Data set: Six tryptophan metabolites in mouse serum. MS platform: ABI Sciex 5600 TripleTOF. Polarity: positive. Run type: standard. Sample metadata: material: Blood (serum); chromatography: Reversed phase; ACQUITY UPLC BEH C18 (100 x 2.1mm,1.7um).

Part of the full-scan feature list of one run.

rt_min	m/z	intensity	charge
16.63	718.584	1.0e3	-
16.63	823.038	7.0e2	-
16.63	664.459	7.0e2	-
16.63	447.264	6.9e2	-
16.67	421.756	1.2e3	2
16.71	808.054	1.2e3	-
16.71	899.507	1.1e3	-
16.71	784.070	9.6e2	-
16.75	811.024	1.2e3	-
16.75	782.112	1.2e3	-
16.75	875.562	1.2e3	-
16.75	841.586	1.1e3	-
16.75	446.264	9.5e2	-
16.75	847.605	7.4e2	-
16.75	728.548	7.3e2	-
16.79	892.583	1.2e3	-
16.83	614.482	1.1e3	-
16.83	894.611	9.8e2	-
16.87	827.553	9.6e2	-
16.87	875.496	7.8e2	-
16.87	184.985	6.0e2	-
16.91	406.250	7.8e2	-
16.95	184.072	7.3e2	-
16.95	128.960	5.6e2	-
16.99	404.279	1.2e3	-
17.03	502.329	1.2e3	-
17.03	338.172	8.7e2	-
17.03	419.756	8.2e2	-
17.07	838.614	1.2e3	-
17.11	810.046	8.1e2	-
17.11	100.956	5.8e2	-
17.15	707.467	5.3e2	-
17.27	797.556	1.1e3	-
17.38	228.196	1.2e3	-
17.38	782.103	8.8e2	-
17.42	438.374	9.9e2	-
17.42	213.109	8.8e2	-
17.42	69.994	6.2e2	-
17.42	99.969	5.4e2	-
17.46	182.961	9.9e2	-
17.46	353.157	9.6e2	-
17.50	78.999	5.2e2	-
17.54	827.542	8.4e2	-
17.54	118.086	4.0e2	-
17.58	794.553	1.1e3	-
17.58	410.249	1.1e3	-
17.58	136.112	8.5e2	-
17.62	861.489	1.1e3	-
17.70	98.960	1.1e3	-
17.78	392.784	8.7e2	-
17.78	60.044	8.5e2	-
17.82	85.940	6.1e2	-
17.86	819.623	9.4e2	-
17.86	84.994	5.4e2	-
17.98	802.535	1.2e3	-
17.98	340.159	6.7e2	-
17.98	150.127	4.0e2	-
18.02	78.998	2.6e2	-
18.06	313.905	7.1e2	-
18.06	90.506	5.2e2	-
18.10	226.178	7.7e2	-
18.10	125.963	4.9e2	-
18.14	764.568	1.2e3	-
18.18	184.986	7.9e2	-
18.22	790.031	8.2e2	-
18.30	443.336	1.2e3	-
18.33	138.979	5.2e2	-
18.37	228.197	7.7e2	-
18.49	819.615	7.3e2	-
18.53	136.112	9.4e2	-
18.53	108.081	8.3e2	-
18.53	115.964	3.9e2	-
18.57	765.534	1.2e3	-
18.61	97.999	4.0e2	-
18.65	757.625	1.2e3	-
18.65	458.355	9.4e2	-
18.69	184.984	6.0e2	-
18.69	98.961	5.4e2	-
18.69	90.507	4.2e2	-
18.73	60.044	8.5e2	-
18.73	786.659	8.2e2	-
18.73	100.957	8.1e2	-
18.73	804.053	6.2e2	-
18.81	423.767	9.0e2	-
18.81	55.014	4.3e2	-
18.89	143.958	1.2e3	-
18.89	794.527	1.1e3	-
18.89	217.105	4.3e2	-
19.05	67.022	7.4e2	-
19.13	397.183	1.2e3	-
19.13	826.551	1.1e3	-
19.13	213.109	9.9e2	-
19.13	901.503	8.0e2	-
19.17	353.153	9.6e2	-
19.17	448.724	8.4e2	-
19.17	369.349	7.6e2	-
19.21	415.254	1.2e3	-
19.25	415.246	9.8e2	-
19.25	906.498	6.1e2	-
19.25	401.213	5.0e2	-
19.25	489.301	4.5e2	-
19.29	882.495	1.2e3	-
19.29	848.472	5.8e2	-
19.29	409.754	4.9e2	-
19.29	367.269	3.1e2	-
19.32	431.260	5.4e2	-
19.32	250.178	3.3e2	-
19.32	487.714	3.2e2	-
19.32	225.912	2.6e2	-
19.36	98.961	3.4e2	-
19.36	209.935	3.2e2	-
19.36	135.925	1.8e2	-
19.40	335.124	2.9e2	-
19.40	144.981	2.6e2	-
19.44	61.040	1.5e2	-
19.52	348.784	5.3e2	-
19.52	384.765	3.6e2	-
19.52	214.891	3.6e2	-
19.52	129.934	3.5e2	-
19.52	215.124	2.4e2	-
19.52	386.757	1.5e2	-
19.56	213.888	1.2e3	-
19.56	239.889	8.4e2	-
19.56	420.786	7.3e2	-
19.56	370.835	6.9e2	-
19.56	172.976	6.8e2	-
19.56	212.880	5.9e2	-
19.56	282.910	4.5e2	-
19.56	274.857	4.1e2	-
19.56	465.712	4.0e2	-
19.56	165.983	3.3e2	-
19.56	240.889	3.1e2	-
19.56	556.687	3.1e2	-
19.56	90.903	2.8e2	-
19.56	433.726	2.2e2	-
19.56	258.861	1.7e2	-
19.60	434.712	6.7e2	-
19.60	452.723	6.2e2	-
19.60	387.814	5.0e2	-
19.60	330.817	4.9e2	-
19.60	346.789	4.4e2	-
19.60	479.710	4.3e2	-
19.60	463.715	4.3e2	-
19.60	537.716	4.1e2	-
19.60	394.792	3.5e2	-
19.60	265.863	2.8e2	-
19.60	390.726	2.3e2	-
19.60	509.712	2.1e2	-
19.64	292.865	4.6e2	-
19.64	76.486	4.4e2	-
19.64	499.695	2.5e2	-
19.64	55.009	2.3e2	-
19.68	126.967	8.0e2	-
19.68	90.489	6.8e2	-
19.68	104.958	5.8e2	-
19.68	435.719	5.1e2	-
19.68	127.457	5.0e2	-
19.68	351.785	4.4e2	-
19.68	512.821	3.7e2	-
19.68	384.759	2.1e2	-
19.68	278.895	1.8e2	-
19.68	316.800	1.7e2	-
19.72	597.645	8.4e2	1
19.72	454.787	6.2e2	-
19.72	318.792	5.7e2	-
19.72	336.863	4.2e2	-
19.72	173.869	3.8e2	-
19.72	511.822	3.5e2	-
19.72	685.577	2.8e2	-
19.72	261.867	2.6e2	-
19.72	331.839	1.6e2	-
19.76	244.866	6.1e2	-
19.76	412.761	5.8e2	-
19.76	495.815	3.5e2	-
19.76	471.795	2.8e2	-
19.76	280.866	2.6e2	-
19.80	521.772	2.4e2	-
19.84	140.994	2.5e2	-
